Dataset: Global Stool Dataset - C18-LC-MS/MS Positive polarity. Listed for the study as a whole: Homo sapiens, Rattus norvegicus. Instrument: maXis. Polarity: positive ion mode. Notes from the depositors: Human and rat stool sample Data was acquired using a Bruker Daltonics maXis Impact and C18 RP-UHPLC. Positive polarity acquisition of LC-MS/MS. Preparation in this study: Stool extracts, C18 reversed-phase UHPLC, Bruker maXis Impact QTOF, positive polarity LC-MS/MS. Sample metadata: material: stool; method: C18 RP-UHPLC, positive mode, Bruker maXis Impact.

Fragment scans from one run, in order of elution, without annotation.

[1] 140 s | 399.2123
Mass | INTENSITY
101.0600 | 120
129.1067 | 218
136.0750 | 110
156.0778 | 102
158.0982 | 121
159.0707 | 119
193.0284 | 106
233.1281 | 130
238.0813 | 112
242.1470 | 102
271.1717 | 108
299.1572 | 281
309.9520 | 100
399.2130 | 999

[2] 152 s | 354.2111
Mass | INTENSITY
124.1108 | 280
152.1060 | 999
153.1089 | 280
154.0695 | 190
166.0869 | 235
178.0796 | 182
180.1040 | 182
198.0993 | 209
222.0777 | 186
245.1284 | 229
253.1221 | 239
259.1440 | 207
260.1017 | 239
354.2109 | 713

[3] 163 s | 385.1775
Mass | INTENSITY
110.0689 | 431
116.0718 | 326
120.0797 | 238
147.0728 | 238
162.0518 | 393
164.0844 | 258
201.0946 | 242
222.0721 | 247
224.0938 | 272
241.0838 | 247
295.1479 | 231
324.1442 | 638
368.1151 | 234
385.1725 | 999

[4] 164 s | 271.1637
Mass | INTENSITY
107.0491 | 230
111.0935 | 216
128.0602 | 198
135.0898 | 175
136.0759 | 192
139.0911 | 180
151.0871 | 206
157.0203 | 167
172.0701 | 164
198.0550 | 177
226.1165 | 205
253.1515 | 173
269.1390 | 213
271.1647 | 999

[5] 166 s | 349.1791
Mass | INTENSITY
106.0676 | 330
110.0695 | 448
120.0811 | 601
122.0699 | 414
136.0762 | 691
170.0575 | 335
187.1068 | 322
189.0967 | 322
190.1008 | 625
207.0864 | 314
234.0864 | 316
301.1185 | 345
329.1135 | 359
349.1813 | 999

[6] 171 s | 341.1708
Mass | INTENSITY
129.1046 | 272
144.0625 | 269
152.0686 | 522
167.0873 | 256
180.0692 | 297
191.0879 | 262
205.0981 | 642
218.1104 | 262
220.1197 | 272
241.1174 | 311
267.1077 | 265
323.1578 | 260
339.1848 | 378
341.1664 | 999

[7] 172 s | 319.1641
Mass | INTENSITY
113.0693 | 195
119.0600 | 298
120.0801 | 347
136.0748 | 190
150.0929 | 190
155.0932 | 189
158.1142 | 199
189.1210 | 184
200.0700 | 243
217.0969 | 207
219.1095 | 359
273.1209 | 197
317.1213 | 217
319.1637 | 999

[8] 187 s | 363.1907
Mass | INTENSITY
110.0709 | 166
119.0510 | 109
120.0789 | 202
136.0761 | 629
147.1180 | 111
170.1169 | 999
171.1251 | 124
185.1303 | 154
199.1114 | 111
207.1136 | 123
220.1311 | 144
221.1292 | 135
345.1728 | 132
363.1898 | 294

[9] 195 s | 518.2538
Mass | INTENSITY
126.0534 | 200
129.1031 | 265
136.0767 | 223
138.0898 | 162
173.1331 | 165
177.0943 | 170
185.1243 | 174
187.1070 | 999
237.0999 | 205
247.1046 | 171
275.1021 | 180
353.0543 | 164
387.1834 | 173
516.2515 | 202

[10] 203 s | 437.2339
Mass | INTENSITY
116.0731 | 70
139.0399 | 73
146.0984 | 60
187.1077 | 71
188.0699 | 88
208.1362 | 60
282.0482 | 65
290.1058 | 59
293.1501 | 120
294.1461 | 72
392.1782 | 64
435.1538 | 75
435.2182 | 77
437.2362 | 999

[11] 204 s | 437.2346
Mass | INTENSITY
110.0707 | 115
116.0709 | 68
129.1032 | 80
136.0739 | 64
147.1116 | 56
170.0917 | 80
205.0489 | 69
227.0960 | 58
234.1137 | 59
248.1012 | 55
258.0981 | 65
276.1375 | 62
391.1582 | 58
437.2355 | 999

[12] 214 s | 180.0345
Mass | INTENSITY
106.0646 | 288
107.0723 | 258
108.0798 | 38
110.0044 | 38
122.0596 | 29
135.0673 | 37
136.0730 | 32
137.0162 | 520
138.0188 | 52
152.0693 | 70
165.0111 | 999
166.0138 | 99
167.0072 | 87
180.0334 | 400

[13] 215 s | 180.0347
Mass | INTENSITY
106.0301 | 33
106.0647 | 301
107.0725 | 316
108.0786 | 58
110.0039 | 29
136.0763 | 54
137.0164 | 674
138.0197 | 55
139.0119 | 32
152.0680 | 46
165.0105 | 999
166.0141 | 67
167.0057 | 47
180.0345 | 272

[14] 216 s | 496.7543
Mass | INTENSITY
110.0710 | 999
120.0819 | 921
129.1010 | 656
136.0735 | 559
152.0676 | 533
156.0142 | 727
183.1195 | 671
199.1826 | 663
237.1320 | 686
238.1297 | 548
254.1585 | 593
470.2288 | 764
488.2446 | 719
491.2253 | 518

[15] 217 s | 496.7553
Mass | INTENSITY
121.0660 | 459
129.1007 | 757
136.0759 | 552
159.0918 | 485
196.1197 | 466
199.1805 | 999
212.1396 | 507
244.0640 | 466
254.1592 | 622
288.0985 | 470
297.1237 | 518
370.1773 | 459
379.1721 | 507
488.2422 | 540

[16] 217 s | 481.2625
Mass | INTENSITY
110.0705 | 71
120.0813 | 74
129.1008 | 97
136.0723 | 80
152.0703 | 133
180.0791 | 86
213.1280 | 70
215.0713 | 72
216.1040 | 75
237.1110 | 72
295.1525 | 73
296.1180 | 68
479.1743 | 72
481.2595 | 999

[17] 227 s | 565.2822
Mass | INTENSITY
110.0730 | 215
120.0810 | 251
136.0768 | 350
143.1169 | 202
185.0972 | 182
186.0855 | 181
213.0825 | 173
235.1050 | 245
236.1071 | 186
249.1216 | 191
300.1284 | 205
308.1594 | 184
545.2578 | 161
565.2802 | 999

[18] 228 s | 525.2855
Mass | INTENSITY
120.0818 | 166
136.0745 | 89
156.0803 | 62
185.0926 | 65
185.1632 | 66
187.1069 | 87
188.0735 | 61
199.1322 | 62
228.0927 | 62
280.1509 | 67
301.0718 | 63
350.2179 | 69
357.1989 | 64
525.2867 | 999

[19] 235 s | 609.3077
Mass | INTENSITY
110.0742 | 109
120.0809 | 70
130.0849 | 75
136.0760 | 120
180.1003 | 113
206.0609 | 77
229.1151 | 83
241.1333 | 77
251.1229 | 71
284.1140 | 72
292.0999 | 75
326.1276 | 85
492.2707 | 72
609.3099 | 999

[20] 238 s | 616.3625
Mass | INTENSITY
120.0828 | 203
129.1033 | 287
186.1261 | 215
200.1351 | 274
214.1169 | 999
226.1550 | 218
235.1055 | 181
270.1793 | 252
272.1547 | 238
327.2020 | 259
385.2387 | 231
386.2365 | 178
399.1549 | 182
614.2300 | 206

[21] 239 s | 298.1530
Mass | INTENSITY
108.0420 | 61
120.0445 | 59
136.0742 | 104
150.0921 | 94
151.0965 | 65
240.1118 | 196
241.1150 | 65
266.1261 | 202
268.1050 | 669
269.1100 | 183
282.1237 | 57
283.1281 | 696
284.1322 | 237
298.1520 | 999

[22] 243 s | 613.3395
Mass | INTENSITY
123.0424 | 20
129.1014 | 25
136.0741 | 21
171.1147 | 19
185.0928 | 24
215.1380 | 22
229.1584 | 20
264.1016 | 19
292.0888 | 25
354.2090 | 19
378.1964 | 19
384.2244 | 20
611.3506 | 22
613.3402 | 999

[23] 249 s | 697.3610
Mass | INTENSITY
129.1010 | 22
136.0738 | 43
139.0347 | 19
156.0760 | 19
159.0919 | 19
180.1016 | 35
195.0827 | 18
298.1331 | 19
336.1299 | 20
388.1765 | 20
389.1091 | 18
505.1469 | 19
695.3281 | 22
697.3593 | 999

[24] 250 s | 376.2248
Mass | INTENSITY
120.0794 | 999
143.1198 | 220
148.0710 | 265
172.1134 | 453
188.0704 | 295
209.1105 | 210
217.1353 | 288
245.1831 | 242
279.1743 | 278
319.1713 | 258
330.1661 | 229
365.1417 | 215
374.1890 | 213
374.2027 | 260

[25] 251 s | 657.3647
Mass | INTENSITY
130.0844 | 25
168.1098 | 24
182.0766 | 23
196.1095 | 29
203.1063 | 32
230.1480 | 35
242.1466 | 23
307.1408 | 22
316.1102 | 26
344.1581 | 23
384.1310 | 25
472.1512 | 23
503.7094 | 24
657.3652 | 999

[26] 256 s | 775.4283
Mass | INTENSITY
126.0884 | 165
186.0883 | 116
228.1004 | 114
265.1281 | 114
298.1368 | 133
324.1328 | 122
360.1220 | 133
372.1654 | 119
446.1825 | 122
494.6635 | 114
544.7207 | 111
642.3046 | 133
682.2330 | 115
775.4267 | 999

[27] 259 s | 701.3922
Mass | INTENSITY
120.0802 | 116
129.0965 | 117
133.0552 | 128
159.0768 | 114
180.0974 | 112
237.1037 | 114
328.1842 | 114
387.0708 | 126
399.2141 | 165
400.2159 | 123
571.2119 | 133
699.2757 | 111
699.3571 | 111
701.3918 | 999

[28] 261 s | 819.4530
Mass | INTENSITY
134.0582 | 61
265.1557 | 52
323.1635 | 52
375.1462 | 53
395.1591 | 59
499.1561 | 49
536.1716 | 64
558.2571 | 62
577.2203 | 52
614.2430 | 50
622.0068 | 56
627.9400 | 50
816.3539 | 53
819.4504 | 999

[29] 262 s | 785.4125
Mass | INTENSITY
166.0637 | 33
175.0354 | 41
245.0753 | 39
268.1808 | 37
284.1605 | 36
525.3187 | 39
577.2870 | 38
581.9338 | 33
651.2644 | 34
738.3005 | 35
759.4066 | 36
760.3147 | 37
783.2050 | 33
785.4103 | 999

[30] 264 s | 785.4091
Mass | INTENSITY
178.0370 | 101
180.1009 | 149
212.0972 | 104
253.1093 | 108
258.1432 | 101
271.0955 | 127
313.1425 | 127
436.2202 | 91
472.6627 | 87
515.1269 | 85
672.2075 | 91
769.2808 | 99
783.3146 | 93
785.4084 | 999

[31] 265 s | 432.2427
Mass | INTENSITY
129.1000 | 285
136.0750 | 285
155.0836 | 302
161.0634 | 266
162.0551 | 266
165.0585 | 264
167.0902 | 287
173.0883 | 279
175.1499 | 277
180.1012 | 999
189.1045 | 279
349.1838 | 317
355.2123 | 302
415.2292 | 397

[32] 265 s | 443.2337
Mass | INTENSITY
132.1009 | 208
133.0880 | 155
149.0706 | 173
166.0872 | 188
176.0719 | 178
180.1000 | 214
213.1611 | 152
214.0748 | 179
217.1367 | 192
229.1560 | 179
263.0772 | 177
437.2287 | 155
441.2331 | 271
443.2342 | 999

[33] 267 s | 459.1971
Mass | INTENSITY
124.0737 | 64
147.0728 | 37
166.0853 | 999
167.0917 | 177
168.0978 | 64
180.1023 | 48
181.0980 | 38
223.0846 | 83
252.0996 | 48
269.0872 | 39
274.0918 | 254
275.1003 | 61
294.0731 | 39
415.2965 | 43

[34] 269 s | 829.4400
Mass | INTENSITY
180.0989 | 85
215.1328 | 97
217.1178 | 107
218.0866 | 113
272.1307 | 80
274.1115 | 80
303.1685 | 135
328.4014 | 80
371.1093 | 85
378.0764 | 87
432.1529 | 85
460.2135 | 75
814.8116 | 74
829.4385 | 999

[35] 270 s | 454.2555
Mass | INTENSITY
120.0786 | 418
142.0303 | 353
166.0849 | 529
178.0847 | 316
180.0999 | 581
192.1018 | 306
223.0862 | 999
224.0915 | 485
229.1517 | 428
251.0892 | 524
261.1277 | 316
276.1205 | 293
331.1773 | 330
393.2065 | 482

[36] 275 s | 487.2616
Mass | INTENSITY
110.0695 | 235
116.0701 | 228
120.0803 | 283
143.1186 | 329
180.0993 | 389
197.1284 | 276
256.1056 | 216
305.1691 | 286
321.1577 | 276
344.1822 | 228
484.2552 | 396
484.7492 | 280
485.2367 | 215
487.2621 | 999

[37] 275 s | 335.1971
Mass | INTENSITY
179.0723 | 26
180.0812 | 131
181.0773 | 27
190.0655 | 27
191.0719 | 28
192.0753 | 50
205.0758 | 57
206.0825 | 141
207.0915 | 999
208.0935 | 131
209.1001 | 30
292.1821 | 31
293.1857 | 24

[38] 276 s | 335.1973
Mass | INTENSITY
153.0701 | 22
178.0687 | 30
179.0726 | 26
180.0814 | 97
190.0649 | 27
191.0719 | 23
192.0781 | 56
205.0749 | 35
206.0827 | 112
207.0915 | 999
208.0938 | 110
292.1784 | 35

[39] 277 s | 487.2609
Mass | INTENSITY
97.0111 | 255
99.0460 | 303
150.0908 | 249
156.0753 | 276
166.0835 | 268
180.1030 | 605
205.0970 | 270
225.0993 | 249
229.1525 | 358
244.1304 | 249
261.1272 | 268
282.0803 | 318
484.7570 | 341
487.2564 | 999

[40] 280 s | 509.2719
Mass | INTENSITY
110.0684 | 203
120.0800 | 278
180.1001 | 440
187.1087 | 208
201.1050 | 276
208.0992 | 199
326.1648 | 171
393.2063 | 260
412.3204 | 183
493.2622 | 238
506.2600 | 313
506.7668 | 407
507.2771 | 229
509.2735 | 999

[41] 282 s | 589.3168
Mass | INTENSITY
120.0787 | 267
157.0600 | 192
164.0775 | 171
180.1020 | 347
197.1267 | 187
217.1065 | 183
306.1604 | 183
437.2288 | 212
509.2015 | 170
586.2982 | 397
586.8030 | 243
587.3129 | 327
587.7983 | 183
589.3107 | 999

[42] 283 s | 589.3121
Mass | INTENSITY
136.0745 | 250
166.0836 | 238
173.1261 | 206
180.0997 | 694
194.0279 | 645
201.1214 | 333
210.0873 | 189
242.1468 | 189
251.1043 | 191
318.1461 | 200
351.1855 | 184
586.3035 | 297
586.8054 | 409
589.3059 | 999

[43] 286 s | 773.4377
Mass | INTENSITY
216.0945 | 297
217.1047 | 206
226.1235 | 267
227.1379 | 245
244.0933 | 999
357.1750 | 603
383.1842 | 203
428.2091 | 197
504.1741 | 216
511.2012 | 221
511.2492 | 389
517.2457 | 203
529.2603 | 343
624.3351 | 212

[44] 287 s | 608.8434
Mass | INTENSITY
180.1013 | 215
217.1044 | 160
233.0687 | 188
305.1583 | 159
343.1655 | 302
344.1721 | 447
345.1788 | 999
346.1752 | 137
437.2353 | 187
466.2313 | 151
468.2444 | 138
470.2647 | 629
486.2567 | 549
487.2623 | 169

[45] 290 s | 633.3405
Mass | INTENSITY
130.0840 | 77
173.1304 | 77
180.0997 | 120
217.0992 | 80
219.0802 | 80
298.1472 | 110
305.1592 | 81
343.1626 | 212
344.1721 | 125
393.2077 | 152
630.3315 | 164
630.8332 | 209
631.3329 | 134
633.3364 | 999

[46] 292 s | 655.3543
Mass | INTENSITY
133.0875 | 89
180.1019 | 167
235.1032 | 78
295.1646 | 161
310.1758 | 74
349.1772 | 115
393.2077 | 81
394.2094 | 73
437.2320 | 105
481.2620 | 80
652.3416 | 149
652.8447 | 294
653.3417 | 116
655.3488 | 999

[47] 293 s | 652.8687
Mass | INTENSITY
133.0857 | 987
175.0975 | 701
177.1093 | 904
180.1017 | 999
182.0941 | 460
199.0961 | 618
261.1301 | 717
278.1262 | 502
298.1277 | 514
349.1825 | 481
382.1693 | 477
463.2577 | 622
481.2578 | 551
609.2877 | 464

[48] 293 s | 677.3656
Mass | INTENSITY
130.0614 | 239
133.0881 | 244
177.1114 | 371
180.0990 | 706
215.1357 | 338
277.1000 | 259
287.1395 | 248
315.1302 | 237
350.1333 | 346
375.2012 | 259
449.1997 | 290
674.8527 | 239
675.3350 | 252
677.3599 | 999

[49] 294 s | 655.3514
Mass | INTENSITY
133.0853 | 284
180.1019 | 166
205.0946 | 103
216.1100 | 101
305.1295 | 101
305.1561 | 106
393.2119 | 148
469.1481 | 103
481.2715 | 103
522.2077 | 125
652.3335 | 310
652.8441 | 161
653.3404 | 102
655.3505 | 999

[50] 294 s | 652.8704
Mass | INTENSITY
102.0557 | 506
133.0859 | 897
180.1011 | 999
187.1047 | 566
202.0882 | 485
217.1038 | 485
229.1543 | 660
234.1107 | 459
261.1278 | 562
349.1414 | 751
437.2340 | 673
463.2572 | 532
481.2630 | 751
651.2756 | 523

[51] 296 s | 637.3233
Mass | INTENSITY
126.0924 | 22
271.1445 | 25
343.1652 | 390
344.1727 | 999
345.1761 | 211
468.2500 | 39
469.2575 | 226
470.2582 | 65
512.2386 | 146
513.2403 | 43
637.3234 | 389

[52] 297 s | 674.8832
Mass | INTENSITY
111.0427 | 590
133.0876 | 640
177.1099 | 999
180.1016 | 652
206.0780 | 513
229.1567 | 594
305.1542 | 509
355.1211 | 555
356.1500 | 463
409.2029 | 509
437.2350 | 845
481.2607 | 613
525.2774 | 567
569.3016 | 497

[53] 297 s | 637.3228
Mass | INTENSITY
180.1005 | 25
271.1431 | 31
343.1644 | 357
344.1728 | 999
345.1767 | 186
346.1783 | 38
469.2560 | 128
470.2593 | 75
512.2383 | 135
513.2407 | 56
637.3228 | 276

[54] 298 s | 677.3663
Mass | INTENSITY
133.0863 | 285
177.1154 | 143
180.1035 | 314
199.0939 | 110
261.1321 | 160
302.1488 | 112
305.1613 | 102
348.1654 | 97
437.2358 | 142
481.2622 | 120
674.3550 | 214
674.8541 | 152
675.3552 | 102
677.3651 | 999

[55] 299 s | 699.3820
Mass | INTENSITY
111.0437 | 72
133.0847 | 120
177.1124 | 91
178.1162 | 61
180.1012 | 63
305.1568 | 72
349.1852 | 83
393.2049 | 74
437.2350 | 100
481.2580 | 103
696.3633 | 219
696.8716 | 155
697.3705 | 137
699.3795 | 999

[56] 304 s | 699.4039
Mass | INTENSITY
111.0420 | 326
133.0862 | 999
136.0787 | 270
137.0663 | 285
155.0711 | 293
175.0962 | 374
177.1115 | 305
180.1005 | 378
229.1539 | 262
287.1530 | 251
315.1693 | 289
388.1233 | 260
696.3572 | 287
696.8729 | 268

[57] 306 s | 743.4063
Mass | INTENSITY
133.0842 | 90
168.1007 | 50
177.1119 | 99
178.0877 | 52
180.0974 | 67
305.1538 | 86
393.2093 | 59
525.2876 | 52
533.1875 | 51
740.3907 | 209
740.8991 | 88
741.3322 | 52
741.4044 | 88
743.4038 | 999

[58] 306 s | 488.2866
Mass | INTENSITY
110.0710 | 104
120.0817 | 91
138.0903 | 91
161.1384 | 78
168.0659 | 133
178.0959 | 340
180.1029 | 295
196.1076 | 999
197.1115 | 97
292.1405 | 81
361.1873 | 190
486.1966 | 93
486.2592 | 108
488.2854 | 151

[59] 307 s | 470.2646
Mass | INTENSITY
110.0713 | 34
126.0904 | 64
156.0765 | 51
166.0856 | 124
178.0852 | 33
180.1028 | 78
272.1496 | 52
285.1586 | 65
303.1676 | 31
344.1719 | 57
345.1806 | 999
346.1832 | 250
347.1897 | 39
470.2649 | 452

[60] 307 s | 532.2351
Mass | INTENSITY
176.0534 | 319
180.1020 | 278
222.0585 | 626
223.0589 | 265
248.0735 | 999
249.0770 | 287
272.0723 | 300
274.0881 | 781
327.1277 | 343
366.1514 | 291
396.1640 | 241
409.2234 | 296
442.1672 | 333
514.2269 | 375
